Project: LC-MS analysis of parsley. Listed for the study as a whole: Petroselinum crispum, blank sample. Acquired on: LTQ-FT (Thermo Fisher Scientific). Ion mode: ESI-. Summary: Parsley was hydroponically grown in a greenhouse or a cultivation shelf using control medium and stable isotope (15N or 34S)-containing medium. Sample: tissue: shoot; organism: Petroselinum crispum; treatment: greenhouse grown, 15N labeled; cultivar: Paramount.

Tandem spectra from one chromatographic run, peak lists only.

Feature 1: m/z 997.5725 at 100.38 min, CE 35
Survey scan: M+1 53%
- ++ 4-15%: 981.609
- +++ 15-50%: 439.307 540.992 549.439 659.143 665.727 772.079 774.667 822.840 881.155 899.033 928.744 937.697 948.734 964.221 978.072 979.085
- ++++ >50%: 750.524 979.783 980.599

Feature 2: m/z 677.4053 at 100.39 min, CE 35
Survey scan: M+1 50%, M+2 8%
- ++ 4-15%: 507.683 538.460 589.257 593.221 597.828 600.737 604.629 614.049 617.718 618.562 619.328 620.365 646.391 658.001 662.263
- +++ 15-50%: 616.845 631.719 632.417 634.617 641.855
- ++++ >50%: 615.704 633.602 659.622 660.751

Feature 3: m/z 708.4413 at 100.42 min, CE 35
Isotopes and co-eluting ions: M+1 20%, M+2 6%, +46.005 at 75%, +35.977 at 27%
- ++ 4-15%: 253.194 430.338 443.422 444.367 452.055 453.357 455.724 472.342 513.185 514.255 619.811 643.640 646.547 647.548 649.004 649.688 654.546 662.050 665.233 672.400 673.580 687.832 688.954
- +++ 15-50%: 212.177 278.323 429.220 447.284 448.274 663.625 690.690
- ++++ >50%: 211.100 277.248 689.628

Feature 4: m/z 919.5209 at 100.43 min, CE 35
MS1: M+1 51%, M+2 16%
- ++ 4-15%: 413.206 431.343 432.371 433.410 488.240 506.400 507.279 773.309
- +++ 15-50%: 774.437
- ++++ >50%: 775.528

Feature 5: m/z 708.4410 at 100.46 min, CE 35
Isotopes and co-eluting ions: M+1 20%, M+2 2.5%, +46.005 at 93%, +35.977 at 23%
- ++ 4-15%: 212.186 253.080 430.213 444.429 448.324 512.926 514.092 645.701 647.607 648.656 649.599 663.776 673.671 690.488
- +++ 15-50%: 278.300 429.206 443.439 447.215 689.538
- ++++ >50%: 211.137 277.260

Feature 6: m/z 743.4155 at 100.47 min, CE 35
- ++ 4-15%: 279.195 483.434 698.965 724.370 725.453
- +++ 15-50%: 277.337 413.342
- ++++ >50%: 412.248 507.334 707.191

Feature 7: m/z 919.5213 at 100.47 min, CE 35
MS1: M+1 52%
- ++ 4-15%: 414.313 488.293 506.341 507.367 756.989 773.472
- +++ 15-50%: 774.561
- ++++ >50%: 775.392

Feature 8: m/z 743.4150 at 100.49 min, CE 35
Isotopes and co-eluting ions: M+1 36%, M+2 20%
- ++ 4-15%: 211.127 279.264 483.179 724.458 725.617
- +++ 15-50%: 277.243 413.277
- ++++ >50%: 412.281 507.335 707.155

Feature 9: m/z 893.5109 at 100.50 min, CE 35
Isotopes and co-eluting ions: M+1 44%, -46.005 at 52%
- ++ 4-15%: 343.147 589.536 603.705 609.234 633.608 653.577 746.709 773.551 830.308 849.111
- +++ 15-50%: 373.437 512.192 517.295 602.156 661.484 724.083 729.666 731.045 731.706 745.575 747.783 749.798 791.695 798.853 805.174 819.744 846.658 849.737 859.434 861.510 862.599 863.543 873.067 875.958
- ++++ >50%: 857.235 874.889

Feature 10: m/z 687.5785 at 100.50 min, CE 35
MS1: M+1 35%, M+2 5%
- ++ 4-15%: 293.257 463.831 545.051 581.162 604.265 604.919 610.353 627.778 630.173 644.171 652.463 670.365 671.577
- ++++ >50%: 642.701

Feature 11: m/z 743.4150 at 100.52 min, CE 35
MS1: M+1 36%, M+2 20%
- ++ 4-15%: 255.242 256.235 278.349 279.256 414.419 483.360 707.252 725.536 727.944
- +++ 15-50%: 277.320 412.321 413.364 508.357 708.185
- ++++ >50%: 507.324

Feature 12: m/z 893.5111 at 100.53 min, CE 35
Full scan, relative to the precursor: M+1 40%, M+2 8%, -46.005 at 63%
- ++ 4-15%: 323.706 369.335 553.401 564.414 607.295 639.665 711.591 763.424 779.022 791.607 806.154 832.947 835.638 848.773
- +++ 15-50%: 337.236 451.246 507.410 531.370 563.248 623.514 647.837 728.494 731.168 747.518 751.743 761.548 764.999 807.975 830.821 847.128 849.918 862.572 872.804 876.654
- ++++ >50%: 874.883 875.722

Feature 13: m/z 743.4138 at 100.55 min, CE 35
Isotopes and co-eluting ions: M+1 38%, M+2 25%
- ++ 4-15%: 278.264 279.306 414.350 483.266 725.560
- +++ 15-50%: 255.220 277.247 412.260 413.292 508.250 707.479 708.388
- ++++ >50%: 507.314

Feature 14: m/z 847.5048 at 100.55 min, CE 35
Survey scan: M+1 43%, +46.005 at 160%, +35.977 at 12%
- ++ 4-15%: 259.241 287.066 380.448 411.430 415.237 538.066 573.771 590.350 631.228 661.489 669.773 673.579 677.796 701.614 729.588 741.633 758.958 760.476 780.845 784.824 785.782 787.726 789.176 789.980 826.936
- +++ 15-50%: 255.283 802.273 829.307 829.933
- ++++ >50%: 379.218 397.165 591.178 609.335 635.198 653.068 803.457

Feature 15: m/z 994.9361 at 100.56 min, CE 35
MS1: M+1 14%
- +++ 15-50%: 495.212 613.982 692.817 732.718 855.054 899.568 933.709 936.794 938.604 974.802 977.746
- ++++ >50%: 467.466 481.133 543.432 608.289 920.643 952.774 954.551 966.790 976.523

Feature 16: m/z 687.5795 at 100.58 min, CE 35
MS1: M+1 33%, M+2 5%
- ++ 4-15%: 281.236 589.369 625.449 627.410 644.173 651.529 669.340 671.347
- +++ 15-50%: 643.439
- ++++ >50%: 641.682

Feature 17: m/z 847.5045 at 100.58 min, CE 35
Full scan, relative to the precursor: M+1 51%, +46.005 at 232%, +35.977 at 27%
- ++ 4-15%: 255.184 301.074 415.195 477.472 499.135 564.707 566.043 603.418 617.529 653.574 741.547 743.873 745.441 746.548 759.075 783.249 785.476 787.870 793.469 801.077 801.879 802.869 832.755
- +++ 15-50%: 609.146 634.925 635.591 652.973 775.512 784.747 803.733 811.560 828.785
- ++++ >50%: 379.213 397.241 591.198 829.586

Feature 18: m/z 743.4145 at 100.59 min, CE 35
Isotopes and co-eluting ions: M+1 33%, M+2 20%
- ++ 4-15%: 255.214 256.285 277.295 412.200 415.211 484.321 509.076 701.080 701.765 726.623 727.550
- +++ 15-50%: 413.280 414.294 507.245 508.221 707.044 708.200 709.219
- ++++ >50%: 680.933

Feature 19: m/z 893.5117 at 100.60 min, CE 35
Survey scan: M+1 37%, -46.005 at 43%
- +++ 15-50%: 507.121 544.587 553.555 634.551 649.707 659.518 691.548 719.759 729.689 742.997 746.530 747.340 787.179 787.873 791.938 797.311 806.784 807.847 831.864 836.107 847.971 851.790
- ++++ >50%: 604.208 616.534 622.471 748.696 831.015 833.787 834.400 850.159 858.523 862.475 866.728 874.976 875.711 876.862

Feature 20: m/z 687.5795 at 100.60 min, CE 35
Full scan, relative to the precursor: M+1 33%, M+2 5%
- ++ 4-15%: 281.316 296.091 325.779 331.364 358.217 362.247 370.430 401.400 410.264 470.350 531.599 549.773 556.519 558.298 561.518 565.090 570.471 580.800 615.357 617.524 625.221 650.254 652.631 669.111 671.373
- +++ 15-50%: 256.086 537.015 548.394 604.607 626.311 644.378 645.906 669.959 670.635
- ++++ >50%: 642.294 642.933

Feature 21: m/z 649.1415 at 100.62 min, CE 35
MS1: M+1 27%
- ++ 4-15%: 370.418 395.103 406.697 423.263 449.391 495.402 501.529 532.465 537.644 543.612 544.395 548.348 560.611 561.302 571.592 583.063 588.591 589.640 590.621 591.475 593.457 597.450 602.048 603.143 605.945 620.413 629.091 633.721
- +++ 15-50%: 587.598 594.593 603.899 604.683 613.453 630.857
- ++++ >50%: 605.334 631.656

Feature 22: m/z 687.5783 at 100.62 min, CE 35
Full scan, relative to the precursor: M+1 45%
- ++ 4-15%: 423.326 433.497 445.403 455.303 461.332 501.466 530.779 575.340 585.645 627.015 627.696 644.416 645.512 651.464 657.487 668.832
- +++ 15-50%: 281.342 643.325 669.642 671.803
- ++++ >50%: 641.611

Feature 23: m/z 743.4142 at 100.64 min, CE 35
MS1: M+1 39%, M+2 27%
- ++ 4-15%: 277.296 412.387 415.241 509.526 701.708 709.153 726.524 727.779
- +++ 15-50%: 413.309 414.342 507.255 508.399 707.210 708.263
- ++++ >50%: 681.057

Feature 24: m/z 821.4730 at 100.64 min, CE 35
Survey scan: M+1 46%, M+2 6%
- ++ 4-15%: 677.300 774.625 802.720 803.612
- ++++ >50%: 775.246

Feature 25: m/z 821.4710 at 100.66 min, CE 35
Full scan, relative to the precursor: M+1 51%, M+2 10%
- ++ 4-15%: 445.190 677.419 761.638 774.714 802.542 803.568
- ++++ >50%: 775.351

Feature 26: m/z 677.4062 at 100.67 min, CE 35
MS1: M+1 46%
- ++ 4-15%: 224.758 431.244 511.345 555.421 571.526 573.420 593.150 605.371 617.557 632.459 640.267 658.569
- +++ 15-50%: 613.134 631.312 633.606 641.541
- ++++ >50%: 615.729 659.682

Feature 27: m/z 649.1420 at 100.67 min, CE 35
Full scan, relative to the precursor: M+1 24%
- ++ 4-15%: 311.077 395.349 463.447 465.256 479.412 489.359 505.342 518.703 523.545 543.807 555.428 560.256 561.867 563.533 569.365 571.492 576.430 581.295 585.019 586.182 588.745 589.499 590.480 591.761 602.273 612.345 613.717 619.704 633.559
- +++ 15-50%: 587.584 594.465 603.616 604.581 630.231
- ++++ >50%: 605.620 631.622

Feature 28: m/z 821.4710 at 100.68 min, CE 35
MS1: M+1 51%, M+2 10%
- ++ 4-15%: 445.356 677.991 747.750 761.879 775.637 777.841 778.666 786.078 802.934 803.771 804.662
- +++ 15-50%: 786.743
- ++++ >50%: 776.415

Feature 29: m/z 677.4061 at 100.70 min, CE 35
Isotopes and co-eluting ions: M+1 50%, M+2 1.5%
- ++ 4-15%: 515.370 547.660 555.400 563.549 569.559 579.516 589.537 591.333 593.082 612.733 617.633 619.452 643.405 649.647 658.740
- +++ 15-50%: 613.339 631.355 632.500 633.549 641.601
- ++++ >50%: 615.621 659.716

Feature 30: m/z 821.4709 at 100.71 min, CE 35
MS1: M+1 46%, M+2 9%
- ++ 4-15%: 445.351 678.352 775.533 777.467 804.634
- +++ 15-50%: 786.536 803.692
- ++++ >50%: 776.196

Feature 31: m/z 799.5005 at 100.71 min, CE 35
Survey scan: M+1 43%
- ++ 4-15%: 311.373 739.417 753.608
- +++ 15-50%: 431.341 707.501 725.556
- ++++ >50%: 413.401 487.341 505.326

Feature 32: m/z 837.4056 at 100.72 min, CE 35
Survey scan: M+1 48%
- ++ 4-15%: 521.200 559.281 621.517 664.731 686.991 695.560 774.972 777.686 779.636 793.523 816.785
- +++ 15-50%: 790.699 792.769 818.505 819.473
- ++++ >50%: 791.468

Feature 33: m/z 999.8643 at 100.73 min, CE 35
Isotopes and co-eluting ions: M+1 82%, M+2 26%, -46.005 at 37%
- ++ 4-15%: 612.886 729.348 790.607 829.490 855.300 901.481 937.922 939.421 953.942 955.804 957.138 966.384
- +++ 15-50%: 982.498
- ++++ >50%: 981.451

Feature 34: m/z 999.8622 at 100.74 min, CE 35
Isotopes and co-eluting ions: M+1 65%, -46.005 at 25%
- ++ 4-15%: 400.224 556.939 577.404 786.421 823.484 878.087 920.193 939.715 954.392 979.154 991.386
- ++++ >50%: 981.566 982.502

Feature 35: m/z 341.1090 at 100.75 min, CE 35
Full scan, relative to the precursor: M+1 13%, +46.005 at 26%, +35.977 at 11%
- ++ 4-15%: 113.023 142.974 148.972 160.976 182.983 184.039 185.169 199.109 281.240 283.177 295.201 305.300 325.091
- +++ 15-50%: 179.009 279.289 297.278 322.266
- ++++ >50%: 323.269

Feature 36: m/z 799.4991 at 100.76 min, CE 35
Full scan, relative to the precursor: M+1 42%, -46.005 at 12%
- ++ 4-15%: 639.507 739.484 753.565 754.970
- +++ 15-50%: 431.210 707.426
- ++++ >50%: 413.356 487.347 505.342 725.476

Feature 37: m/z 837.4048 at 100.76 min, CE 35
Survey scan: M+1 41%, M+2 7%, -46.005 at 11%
- ++ 4-15%: 297.265 619.646 662.764 701.665 707.261 721.556 757.166 761.592 765.630 776.720 777.567 778.510 779.578 789.385 793.435 797.153 800.785 801.467 806.516 808.297 821.401
- +++ 15-50%: 790.679 818.710 819.633
- ++++ >50%: 791.529

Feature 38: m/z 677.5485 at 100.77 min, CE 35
- ++ 4-15%: 479.466 497.339 511.527 537.452 547.601 563.309 573.220 579.587 589.802 591.826 593.118 595.207 612.675 617.499 619.560 641.453 658.458
- +++ 15-50%: 615.601 632.990 633.637
- ++++ >50%: 555.339 613.331 631.208 659.616

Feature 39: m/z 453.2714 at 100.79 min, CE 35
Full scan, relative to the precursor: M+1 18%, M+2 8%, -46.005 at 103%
- ++ 4-15%: 391.449 434.669
- +++ 15-50%: 435.422
- ++++ >50%: 407.277

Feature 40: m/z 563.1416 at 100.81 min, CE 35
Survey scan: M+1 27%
- ++ 4-15%: 519.460 545.465
- +++ 15-50%: 431.220
- ++++ >50%: 269.033
